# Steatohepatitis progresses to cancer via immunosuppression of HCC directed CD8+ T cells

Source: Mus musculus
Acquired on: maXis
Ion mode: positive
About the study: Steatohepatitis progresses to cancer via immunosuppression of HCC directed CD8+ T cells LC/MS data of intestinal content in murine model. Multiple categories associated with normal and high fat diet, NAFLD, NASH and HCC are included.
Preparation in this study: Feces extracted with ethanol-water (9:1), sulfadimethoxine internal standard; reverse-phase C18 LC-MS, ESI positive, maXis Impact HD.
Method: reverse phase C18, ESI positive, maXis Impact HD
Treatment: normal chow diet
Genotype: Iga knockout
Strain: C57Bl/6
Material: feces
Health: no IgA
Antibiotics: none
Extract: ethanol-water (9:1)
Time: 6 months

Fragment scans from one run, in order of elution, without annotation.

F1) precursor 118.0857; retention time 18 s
{118.086, 100}, {101.059, 26}, {100.075, 10}, {83.048, 2}

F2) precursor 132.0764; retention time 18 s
{132.076, 100}, {115.049, 1}, {114.091, 6}, {114.058, 1}, {90.054, 15}, {87.041, 1}, {86.096, 9}, {86.070, 1}, {86.057, 1}

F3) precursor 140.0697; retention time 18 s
{140.071, 100}, {122.043, 6}, {122.024, 5}, {121.040, 63}, {119.039, 2}, {111.051, 2}, {108.079, 2}, {98.975, 2}, {97.036, 2}, {96.044, 7}, {95.059, 10}, {93.043, 7}, {80.053, 3}

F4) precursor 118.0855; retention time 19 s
{118.085, 100}, {102.059, 1}, {101.058, 20}, {100.075, 11}, {83.048, 1}

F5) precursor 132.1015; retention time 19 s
{132.101, 100}, {114.091, 5}, {90.053, 6}, {87.098, 4}, {86.095, 90}

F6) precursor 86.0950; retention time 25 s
{86.581, 11}, {86.095, 100}, {84.959, 10}

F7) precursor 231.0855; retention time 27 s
{231.084, 100}, {219.893, 3}, {213.084, 3}, {213.045, 3}, {212.110, 4}, {212.067, 4}, {202.039, 3}, {185.129, 3}, {175.034, 3}, {171.111, 3}, {170.955, 3}, {146.994, 3}, {144.056, 3}, {128.069, 3}, {118.047, 4}, {100.075, 4}, {99.054, 4}, {86.095, 8}

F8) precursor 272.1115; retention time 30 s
{272.114, 54}, {265.139, 6}, {257.107, 6}, {254.107, 11}, {228.099, 6}, {228.076, 6}, {225.129, 7}, {178.992, 6}, {171.001, 6}, {153.065, 6}, {152.114, 6}, {146.029, 7}, {138.051, 7}, {137.047, 100}, {133.027, 6}, {132.102, 13}, {126.987, 6}, {99.089, 6}

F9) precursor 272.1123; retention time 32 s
{272.113, 100}, {255.124, 7}, {255.094, 8}, {254.150, 10}, {231.088, 9}, {227.139, 10}, {220.014, 7}, {219.103, 7}, {183.110, 7}, {180.075, 7}, {171.040, 8}, {169.802, 8}, {162.043, 7}, {153.044, 10}, {137.047, 17}, {128.071, 7}, {114.068, 9}, {82.064, 7}

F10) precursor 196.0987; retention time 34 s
{196.098, 100}, {191.995, 6}, {188.130, 7}, {186.122, 8}, {173.983, 48}, {173.075, 5}, {160.083, 6}, {155.974, 22}, {150.107, 7}, {150.078, 5}, {145.033, 8}, {142.953, 11}, {142.040, 5}, {133.043, 12}, {132.957, 8}, {129.991, 7}, {101.057, 10}, {96.042, 26}

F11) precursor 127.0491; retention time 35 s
{127.047, 100}, {110.022, 3}, {105.071, 4}, {85.950, 3}, {84.957, 19}

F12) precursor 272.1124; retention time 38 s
{272.112, 100}, {259.028, 6}, {255.097, 7}, {233.034, 5}, {229.116, 4}, {223.149, 4}, {197.129, 4}, {196.097, 7}, {187.098, 7}, {182.091, 5}, {171.084, 5}, {161.070, 5}, {147.047, 5}, {139.088, 6}, {127.048, 5}, {114.063, 13}, {85.027, 5}, {84.079, 5}

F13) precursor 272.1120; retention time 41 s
{272.113, 100}, {270.094, 9}, {253.025, 7}, {237.089, 9}, {218.113, 7}, {200.126, 7}, {199.105, 8}, {187.075, 9}, {185.090, 9}, {159.081, 7}, {158.090, 11}, {153.071, 9}, {114.066, 11}, {107.049, 8}, {102.056, 8}, {98.975, 7}, {95.083, 8}, {90.103, 10}

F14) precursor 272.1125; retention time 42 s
{272.111, 100}, {270.142, 12}, {266.011, 5}, {253.145, 5}, {188.791, 6}, {175.084, 6}, {146.080, 6}, {142.067, 6}, {141.064, 7}, {139.044, 9}, {139.025, 6}, {127.053, 6}, {126.089, 5}, {114.065, 10}, {112.049, 6}, {111.042, 7}, {100.009, 6}, {84.078, 7}

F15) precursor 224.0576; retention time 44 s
{224.060, 11}, {206.048, 12}, {205.052, 10}, {198.127, 6}, {195.000, 6}, {188.037, 7}, {182.979, 7}, {182.104, 7}, {179.077, 6}, {178.073, 6}, {177.025, 11}, {163.062, 17}, {162.056, 100}, {147.068, 7}, {135.087, 6}, {134.060, 11}, {117.057, 5}, {108.045, 6}

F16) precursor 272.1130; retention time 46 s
{272.113, 100}, {270.141, 9}, {252.149, 10}, {238.069, 9}, {215.108, 9}, {211.117, 10}, {195.087, 13}, {189.075, 9}, {188.038, 11}, {175.048, 9}, {140.035, 9}, {137.040, 9}, {130.094, 9}, {128.076, 14}, {126.066, 9}, {124.053, 9}, {124.012, 12}, {123.030, 10}

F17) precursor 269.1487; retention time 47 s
{269.152, 5}, {267.227, 4}, {250.085, 3}, {227.872, 4}, {198.978, 4}, {197.058, 11}, {179.046, 6}, {169.102, 4}, {153.061, 3}, {153.041, 8}, {152.057, 64}, {145.070, 3}, {139.056, 4}, {138.049, 4}, {137.067, 4}, {137.044, 7}, {136.061, 100}, {135.035, 4}

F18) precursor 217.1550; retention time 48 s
{217.156, 100}, {211.984, 14}, {207.061, 12}, {202.142, 14}, {200.121, 12}, {199.086, 11}, {198.069, 16}, {173.983, 37}, {158.824, 11}, {152.102, 11}, {146.975, 18}, {132.960, 19}, {131.980, 13}, {131.086, 12}, {130.088, 23}, {91.050, 12}, {86.095, 19}, {84.079, 15}

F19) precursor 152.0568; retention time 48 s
{152.060, 100}, {142.948, 8}, {138.029, 10}, {135.030, 17}, {132.954, 5}, {128.020, 8}, {114.038, 8}, {110.035, 16}, {95.063, 11}, {95.047, 7}

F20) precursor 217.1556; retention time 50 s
{217.156, 100}, {202.145, 14}, {201.094, 21}, {200.091, 14}, {195.038, 15}, {181.028, 13}, {173.984, 26}, {165.009, 15}, {156.986, 13}, {150.964, 16}, {132.959, 20}, {130.085, 16}, {126.090, 12}, {124.091, 14}, {121.037, 13}, {98.976, 21}, {86.094, 19}, {85.020, 13}

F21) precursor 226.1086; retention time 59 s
{226.108, 100}, {209.129, 13}, {209.092, 16}, {208.096, 19}, {202.122, 16}, {192.121, 12}, {191.098, 14}, {187.026, 16}, {182.080, 11}, {181.100, 18}, {166.096, 19}, {166.059, 24}, {162.057, 16}, {158.016, 12}, {139.040, 21}, {134.083, 11}, {108.043, 23}, {107.991, 16}

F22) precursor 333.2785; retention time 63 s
{333.275, 100}, {331.262, 84}, {331.195, 19}, {331.148, 16}, {318.147, 26}, {285.130, 14}, {256.063, 15}, {243.045, 15}, {237.878, 15}, {231.131, 21}, {200.142, 25}, {199.143, 25}, {196.031, 19}, {173.134, 24}, {166.088, 27}, {149.059, 15}, {147.078, 21}, {120.080, 22}

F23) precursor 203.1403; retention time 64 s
{203.140, 100}, {193.112, 16}, {185.126, 12}, {177.981, 15}, {175.024, 15}, {158.997, 15}, {158.117, 37}, {158.014, 12}, {157.136, 43}, {156.138, 32}, {155.977, 19}, {142.957, 16}, {138.057, 34}, {132.104, 19}, {126.052, 15}, {114.053, 21}, {96.046, 17}, {86.094, 63}

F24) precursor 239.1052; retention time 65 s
{239.108, 53}, {224.054, 32}, {222.076, 16}, {206.041, 18}, {205.102, 13}, {192.103, 20}, {182.084, 21}, {178.967, 13}, {176.109, 13}, {163.049, 15}, {162.057, 100}, {155.982, 23}, {137.077, 20}, {126.050, 15}, {123.052, 15}, {108.046, 13}, {89.058, 15}, {86.093, 14}

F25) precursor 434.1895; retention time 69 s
{434.192, 100}, {392.176, 8}, {387.247, 9}, {329.192, 6}, {306.137, 12}, {297.123, 6}, {296.183, 6}, {272.142, 9}, {257.197, 8}, {253.108, 6}, {240.170, 6}, {204.093, 7}, {201.068, 15}, {169.098, 12}, {152.055, 7}, {137.046, 14}, {112.113, 6}, {86.095, 6}

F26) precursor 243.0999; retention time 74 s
{229.119, 14}, {227.129, 8}, {223.066, 8}, {197.137, 8}, {193.115, 8}, {180.100, 12}, {178.096, 8}, {178.047, 8}, {173.981, 13}, {166.089, 23}, {149.061, 11}, {128.059, 12}, {127.049, 100}, {124.037, 11}, {122.063, 11}, {120.081, 19}, {117.051, 9}, {116.068, 14}

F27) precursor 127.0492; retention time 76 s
{127.047, 100}, {120.977, 5}, {116.965, 7}, {113.001, 5}, {109.025, 6}, {100.076, 7}, {84.959, 18}, {81.032, 15}

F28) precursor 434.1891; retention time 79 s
{434.192, 100}, {432.144, 3}, {416.171, 3}, {392.179, 4}, {387.239, 3}, {375.128, 3}, {374.172, 3}, {372.250, 3}, {342.674, 3}, {323.157, 4}, {255.072, 3}, {240.178, 3}, {240.026, 3}, {201.065, 5}, {171.064, 3}, {169.100, 18}, {166.088, 4}, {130.086, 3}

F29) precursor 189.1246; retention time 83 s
{189.127, 70}, {176.024, 12}, {172.101, 20}, {171.122, 13}, {168.101, 14}, {144.105, 21}, {143.117, 100}, {142.082, 12}, {136.098, 11}, {132.103, 61}, {125.059, 15}, {125.021, 11}, {119.090, 15}, {117.979, 11}, {116.055, 16}, {98.976, 14}, {87.098, 13}, {86.095, 79}

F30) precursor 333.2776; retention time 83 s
{333.281, 100}, {331.259, 31}, {331.213, 13}, {331.105, 14}, {295.091, 10}, {287.236, 11}, {272.109, 15}, {271.128, 11}, {204.126, 10}, {201.120, 21}, {199.143, 11}, {185.134, 15}, {163.151, 11}, {150.057, 14}, {149.059, 11}, {147.076, 17}, {128.075, 11}, {109.102, 14}

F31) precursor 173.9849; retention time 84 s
{173.982, 100}, {156.114, 40}, {155.970, 75}, {150.970, 39}, {149.958, 38}, {142.953, 62}, {138.024, 38}, {132.960, 55}, {132.939, 29}, {132.102, 32}, {129.991, 31}, {129.104, 29}, {127.111, 38}, {114.095, 78}, {113.059, 38}, {86.094, 55}, {84.046, 30}, {77.004, 29}

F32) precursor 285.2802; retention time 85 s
{275.258, 27}, {258.255, 20}, {257.250, 100}, {252.092, 28}, {249.091, 15}, {247.147, 14}, {246.245, 14}, {238.120, 17}, {234.075, 17}, {210.084, 19}, {206.091, 14}, {187.102, 17}, {182.003, 17}, {180.061, 16}, {152.037, 19}, {138.027, 15}, {136.059, 16}, {83.049, 23}

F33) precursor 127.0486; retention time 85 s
{127.050, 100}, {110.025, 6}, {109.073, 4}, {109.030, 3}, {106.043, 7}, {84.957, 25}, {84.938, 6}, {84.044, 4}, {83.048, 3}

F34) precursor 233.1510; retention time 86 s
{233.151, 100}, {217.107, 12}, {216.139, 9}, {215.138, 12}, {203.132, 12}, {187.146, 17}, {173.066, 10}, {155.070, 9}, {144.062, 12}, {133.114, 9}, {132.102, 22}, {131.055, 10}, {122.068, 9}, {115.069, 13}, {114.068, 16}, {107.054, 12}, {101.023, 14}, {86.094, 15}

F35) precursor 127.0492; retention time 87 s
{127.049, 100}, {118.945, 4}, {112.964, 8}, {108.043, 6}, {84.959, 41}

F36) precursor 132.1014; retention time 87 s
{132.102, 89}, {122.018, 7}, {110.076, 11}, {103.055, 6}, {102.969, 7}, {99.042, 7}, {86.095, 100}, {84.957, 8}

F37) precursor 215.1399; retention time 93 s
{215.140, 100}, {205.058, 3}, {198.110, 3}, {198.081, 15}, {191.979, 3}, {183.126, 3}, {178.062, 3}, {173.989, 4}, {170.081, 3}, {169.104, 3}, {160.015, 3}, {155.972, 3}, {144.090, 3}, {143.109, 3}, {137.919, 3}, {134.895, 3}, {117.073, 5}, {116.070, 81}

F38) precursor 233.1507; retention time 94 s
{233.152, 100}, {225.119, 8}, {215.137, 12}, {214.106, 14}, {209.134, 9}, {204.252, 9}, {202.062, 7}, {196.097, 8}, {190.072, 8}, {187.145, 8}, {168.104, 9}, {157.834, 8}, {137.061, 15}, {132.101, 17}, {130.086, 8}, {124.109, 7}, {114.061, 9}, {86.097, 11}

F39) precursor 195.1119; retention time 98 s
{195.112, 100}, {193.134, 4}, {180.073, 6}, {176.127, 4}, {175.118, 8}, {173.986, 10}, {170.057, 4}, {163.124, 5}, {155.976, 5}, {152.095, 4}, {149.073, 4}, {135.044, 10}, {132.958, 4}, {130.085, 4}, {110.059, 4}, {86.096, 5}, {84.077, 7}, {84.056, 4}

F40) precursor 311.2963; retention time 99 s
{311.295, 96}, {309.157, 43}, {296.070, 32}, {294.133, 79}, {294.107, 53}, {293.154, 37}, {266.261, 40}, {265.255, 51}, {248.120, 34}, {245.230, 38}, {237.159, 48}, {213.126, 100}, {182.081, 51}, {179.071, 35}, {178.090, 34}, {136.074, 66}, {95.086, 35}, {84.079, 48}

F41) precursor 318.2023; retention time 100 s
{316.180, 59}, {316.134, 44}, {300.148, 39}, {299.170, 30}, {228.134, 40}, {217.118, 35}, {213.158, 100}, {204.099, 26}, {202.120, 28}, {201.125, 33}, {188.073, 32}, {185.167, 83}, {185.070, 27}, {173.129, 44}, {136.060, 26}, {116.068, 45}, {114.067, 51}, {86.095, 83}

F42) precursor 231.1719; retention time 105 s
{231.172, 100}, {215.136, 6}, {214.092, 9}, {213.091, 7}, {211.113, 7}, {207.125, 6}, {185.104, 9}, {184.100, 7}, {176.068, 7}, {173.082, 10}, {170.085, 6}, {167.076, 9}, {135.026, 12}, {134.057, 6}, {116.067, 7}, {87.097, 5}, {86.095, 83}, {85.027, 24}

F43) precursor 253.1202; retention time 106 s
{253.121, 100}, {237.127, 17}, {235.149, 18}, {235.135, 16}, {235.102, 14}, {234.121, 14}, {229.130, 17}, {221.142, 13}, {208.103, 13}, {175.123, 25}, {166.087, 52}, {148.113, 34}, {137.047, 14}, {129.103, 15}, {121.074, 18}, {120.081, 47}, {114.065, 15}, {84.079, 34}

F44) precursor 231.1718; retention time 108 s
{231.172, 100}, {215.139, 3}, {214.169, 1}, {207.118, 2}, {187.147, 2}, {185.165, 3}, {178.079, 1}, {176.105, 1}, {155.073, 2}, {152.080, 1}, {129.104, 2}, {120.081, 1}, {118.085, 3}, {116.070, 3}, {87.099, 6}, {86.095, 76}, {85.027, 2}, {84.080, 2}

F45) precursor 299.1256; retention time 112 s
{299.126, 100}, {297.180, 30}, {297.149, 66}, {264.088, 69}, {263.106, 21}, {246.079, 36}, {239.106, 52}, {236.093, 24}, {222.078, 94}, {221.094, 23}, {220.098, 25}, {194.080, 41}, {185.166, 31}, {178.087, 28}, {166.086, 20}, {116.069, 44}, {86.095, 21}, {84.080, 28}

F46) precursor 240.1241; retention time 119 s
{240.124, 100}, {231.118, 1}, {223.149, 1}, {223.127, 1}, {221.056, 1}, {217.123, 1}, {193.104, 1}, {167.083, 1}, {166.087, 1}, {141.078, 1}, {140.071, 18}, {125.047, 5}, {108.046, 1}, {105.067, 1}, {101.059, 2}, {86.095, 1}, {84.080, 2}, {83.050, 1}

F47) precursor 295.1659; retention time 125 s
{295.167, 100}, {278.142, 4}, {278.105, 2}, {249.089, 2}, {232.096, 2}, {206.120, 2}, {196.120, 3}, {195.114, 20}, {177.105, 3}, {167.088, 1}, {166.088, 9}, {133.075, 4}, {130.088, 3}, {121.078, 2}, {120.079, 11}, {116.068, 2}, {101.057, 2}, {84.078, 2}

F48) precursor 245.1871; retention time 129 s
{245.187, 89}, {236.039, 19}, {227.036, 6}, {224.100, 4}, {220.138, 3}, {219.116, 3}, {208.058, 3}, {202.011, 3}, {199.183, 7}, {198.127, 5}, {187.098, 4}, {186.148, 9}, {165.084, 3}, {162.055, 24}, {147.112, 3}, {132.102, 7}, {87.097, 4}, {86.095, 100}

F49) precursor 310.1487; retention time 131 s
{310.149, 100}, {308.199, 12}, {292.157, 1}, {265.254, 3}, {265.151, 1}, {264.145, 2}, {263.141, 4}, {247.249, 1}, {212.088, 1}, {192.067, 1}, {176.071, 5}, {171.150, 2}, {162.058, 1}, {146.027, 22}, {132.079, 2}, {130.063, 1}, {100.020, 1}, {84.080, 4}

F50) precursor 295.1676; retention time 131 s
{295.169, 100}, {293.187, 5}, {293.155, 26}, {234.077, 5}, {230.162, 5}, {197.129, 10}, {182.083, 6}, {182.029, 6}, {166.083, 5}, {159.080, 5}, {136.075, 50}, {132.103, 6}, {130.087, 10}, {116.068, 13}, {98.063, 5}, {96.043, 6}, {86.093, 15}, {84.079, 7}

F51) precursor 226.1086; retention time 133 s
{226.111, 100}, {211.768, 12}, {207.096, 12}, {193.099, 12}, {190.054, 13}, {181.135, 28}, {179.111, 12}, {175.119, 18}, {165.058, 13}, {162.087, 15}, {153.141, 13}, {143.059, 15}, {136.112, 31}, {136.088, 19}, {126.055, 16}, {122.023, 15}, {109.066, 13}, {84.077, 22}

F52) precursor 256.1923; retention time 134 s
{256.192, 100}, {248.150, 1}, {239.184, 3}, {238.183, 7}, {238.101, 1}, {237.155, 1}, {237.094, 1}, {235.144, 2}, {220.172, 6}, {209.128, 2}, {209.089, 1}, {191.085, 1}, {184.135, 1}, {164.099, 1}, {161.073, 2}, {155.117, 2}, {125.026, 1}, {84.079, 3}

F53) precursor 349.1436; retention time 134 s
{349.141, 96}, {347.207, 32}, {347.173, 35}, {347.125, 42}, {334.139, 16}, {332.133, 41}, {331.133, 100}, {330.145, 16}, {329.145, 16}, {329.107, 16}, {254.081, 24}, {244.085, 21}, {184.049, 16}, {169.077, 17}, {151.038, 16}, {146.061, 21}, {114.068, 39}, {84.080, 19}

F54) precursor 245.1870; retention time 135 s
{245.188, 100}, {228.170, 2}, {226.101, 2}, {222.122, 3}, {221.131, 2}, {199.180, 10}, {199.107, 2}, {198.133, 2}, {191.101, 2}, {185.129, 3}, {174.057, 2}, {162.138, 3}, {132.101, 8}, {131.048, 2}, {114.070, 2}, {86.095, 76}, {85.037, 3}, {84.080, 2}

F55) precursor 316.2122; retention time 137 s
{316.214, 100}, {314.152, 27}, {299.107, 12}, {298.134, 13}, {293.180, 9}, {255.115, 9}, {219.120, 11}, {209.107, 10}, {201.129, 14}, {195.094, 14}, {187.109, 42}, {173.126, 12}, {159.113, 49}, {140.073, 9}, {116.070, 18}, {102.090, 49}, {86.095, 30}, {85.041, 11}

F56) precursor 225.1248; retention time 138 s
{225.126, 100}, {213.051, 8}, {201.131, 7}, {183.075, 7}, {180.091, 9}, {179.085, 11}, {178.081, 8}, {167.112, 8}, {167.070, 10}, {157.100, 8}, {149.102, 7}, {146.165, 7}, {143.064, 7}, {137.107, 7}, {136.111, 20}, {129.069, 9}, {126.057, 12}, {84.078, 14}

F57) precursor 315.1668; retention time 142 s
{315.170, 53}, {313.139, 31}, {297.150, 8}, {296.120, 8}, {278.104, 51}, {277.123, 8}, {260.091, 13}, {253.121, 41}, {250.108, 13}, {236.094, 34}, {235.118, 8}, {210.111, 15}, {208.096, 26}, {166.063, 8}, {164.108, 8}, {133.064, 8}, {114.065, 100}, {86.095, 11}

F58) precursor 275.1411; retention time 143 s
{275.139, 100}, {273.184, 14}, {260.089, 6}, {256.093, 5}, {246.105, 5}, {228.160, 7}, {228.118, 6}, {213.121, 6}, {188.070, 5}, {185.072, 5}, {182.153, 5}, {176.072, 7}, {159.099, 8}, {132.084, 8}, {130.088, 7}, {129.105, 7}, {116.068, 5}, {84.078, 8}

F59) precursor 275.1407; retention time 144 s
{275.142, 100}, {273.180, 37}, {273.081, 10}, {256.087, 6}, {255.175, 7}, {237.162, 7}, {230.164, 7}, {213.126, 16}, {210.150, 12}, {176.071, 17}, {152.066, 6}, {144.070, 7}, {138.057, 6}, {132.102, 6}, {132.079, 9}, {110.074, 7}, {107.054, 9}, {88.038, 7}

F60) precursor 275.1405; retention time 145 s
{275.141, 100}, {273.187, 44}, {237.167, 17}, {229.150, 18}, {226.114, 15}, {219.155, 13}, {214.130, 16}, {213.124, 14}, {200.124, 11}, {198.056, 13}, {192.076, 19}, {184.015, 12}, {158.120, 12}, {136.076, 13}, {129.100, 13}, {119.052, 13}, {86.094, 13}, {84.081, 15}

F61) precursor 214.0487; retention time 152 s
{214.047, 100}, {203.787, 7}, {202.151, 7}, {197.769, 7}, {193.109, 7}, {191.127, 19}, {191.073, 8}, {190.058, 7}, {189.136, 9}, {154.121, 7}, {152.099, 7}, {151.041, 9}, {143.997, 8}, {131.931, 7}, {130.085, 8}, {112.110, 8}, {96.044, 7}, {93.068, 7}

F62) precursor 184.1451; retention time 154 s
{184.144, 100}, {172.058, 6}, {169.096, 7}, {163.049, 6}, {160.123, 13}, {160.091, 7}, {159.972, 17}, {141.957, 7}, {140.046, 5}, {138.092, 6}, {137.098, 7}, {125.065, 6}, {124.080, 7}, {114.131, 11}, {113.967, 9}, {98.979, 5}, {98.022, 7}, {97.965, 6}

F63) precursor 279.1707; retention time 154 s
{279.172, 100}, {277.163, 8}, {248.130, 6}, {237.160, 9}, {233.158, 6}, {191.070, 25}, {166.087, 12}, {159.092, 7}, {149.064, 11}, {131.119, 15}, {123.048, 8}, {121.084, 6}, {121.067, 8}, {120.080, 13}, {114.091, 15}, {112.109, 6}, {86.095, 56}, {84.079, 7}

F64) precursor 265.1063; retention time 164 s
{265.106, 100}, {256.151, 5}, {248.141, 2}, {247.161, 2}, {246.093, 2}, {241.042, 4}, {217.090, 2}, {205.060, 2}, {166.069, 3}, {161.062, 2}, {148.086, 2}, {143.047, 2}, {137.057, 2}, {130.089, 2}, {121.102, 3}, {121.066, 2}, {120.079, 2}, {84.080, 3}

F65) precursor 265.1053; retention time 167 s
{265.103, 100}, {248.147, 11}, {246.076, 14}, {243.177, 14}, {220.129, 19}, {213.133, 10}, {212.151, 11}, {204.810, 13}, {173.093, 10}, {172.112, 16}, {166.087, 14}, {165.141, 16}, {136.067, 10}, {129.065, 15}, {124.078, 10}, {119.050, 9}, {116.071, 13}, {86.096, 15}

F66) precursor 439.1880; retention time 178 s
{439.187, 100}, {437.221, 9}, {423.162, 8}, {422.163, 27}, {394.158, 8}, {324.098, 9}, {323.091, 56}, {298.111, 15}, {292.204, 9}, {291.066, 14}, {263.073, 6}, {256.062, 29}, {204.108, 7}, {201.057, 51}, {147.046, 6}, {132.065, 6}, {120.081, 7}, {86.095, 6}

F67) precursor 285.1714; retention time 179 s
{283.200, 85}, {269.177, 68}, {269.149, 48}, {257.249, 62}, {251.164, 67}, {239.185, 46}, {238.192, 51}, {203.143, 97}, {184.107, 52}, {179.108, 78}, {163.116, 49}, {159.118, 64}, {154.085, 49}, {147.080, 60}, {131.088, 49}, {121.095, 64}, {115.076, 100}, {86.098, 54}

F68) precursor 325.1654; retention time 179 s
{325.165, 100}, {323.193, 46}, {323.133, 18}, {307.194, 18}, {307.156, 19}, {305.211, 22}, {301.810, 17}, {266.092, 19}, {263.159, 56}, {261.112, 17}, {221.077, 21}, {217.073, 19}, {186.099, 25}, {182.080, 17}, {146.065, 18}, {113.071, 26}, {86.094, 20}, {84.078, 24}

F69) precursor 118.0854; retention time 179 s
{118.086, 100}, {116.018, 10}, {111.125, 8}, {101.058, 5}

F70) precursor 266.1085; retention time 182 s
{264.159, 26}, {253.815, 26}, {248.102, 33}, {247.140, 40}, {238.090, 30}, {233.083, 28}, {189.130, 26}, {189.091, 23}, {182.048, 100}, {181.102, 27}, {171.097, 25}, {167.018, 26}, {156.077, 37}, {147.082, 35}, {137.058, 46}, {133.099, 40}, {116.074, 23}, {95.025, 25}

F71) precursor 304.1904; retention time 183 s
{304.192, 100}, {302.160, 14}, {289.151, 8}, {288.203, 10}, {287.140, 11}, {260.126, 11}, {232.132, 8}, {230.131, 8}, {220.098, 20}, {205.147, 9}, {204.144, 14}, {180.106, 15}, {169.077, 9}, {163.078, 16}, {138.092, 8}, {137.059, 13}, {131.092, 8}, {116.067, 11}

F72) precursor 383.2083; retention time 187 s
{383.203, 84}, {381.228, 44}, {381.187, 57}, {365.194, 100}, {348.196, 31}, {347.187, 51}, {329.178, 26}, {319.189, 24}, {301.180, 54}, {286.181, 25}, {283.167, 26}, {273.196, 28}, {255.175, 28}, {239.155, 32}, {183.119, 26}, {178.086, 30}, {175.113, 26}, {130.064, 29}

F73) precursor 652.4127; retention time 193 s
{652.414, 100}, {650.328, 13}, {650.250, 9}, {649.756, 8}, {649.354, 14}, {649.297, 11}, {648.798, 9}, {635.387, 16}, {261.124, 9}, {226.109, 8}, {213.124, 17}, {191.073, 8}, {177.113, 16}, {167.082, 9}, {133.086, 12}, {133.065, 8}, {107.047, 9}, {89.057, 18}

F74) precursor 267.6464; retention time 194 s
{259.145, 95}, {250.124, 39}, {248.118, 46}, {246.100, 39}, {236.140, 43}, {223.089, 50}, {210.077, 38}, {187.110, 48}, {186.053, 42}, {168.113, 38}, {166.115, 48}, {166.086, 38}, {156.076, 100}, {147.078, 53}, {145.100, 47}, {110.071, 78}, {85.062, 46}, {84.078, 41}
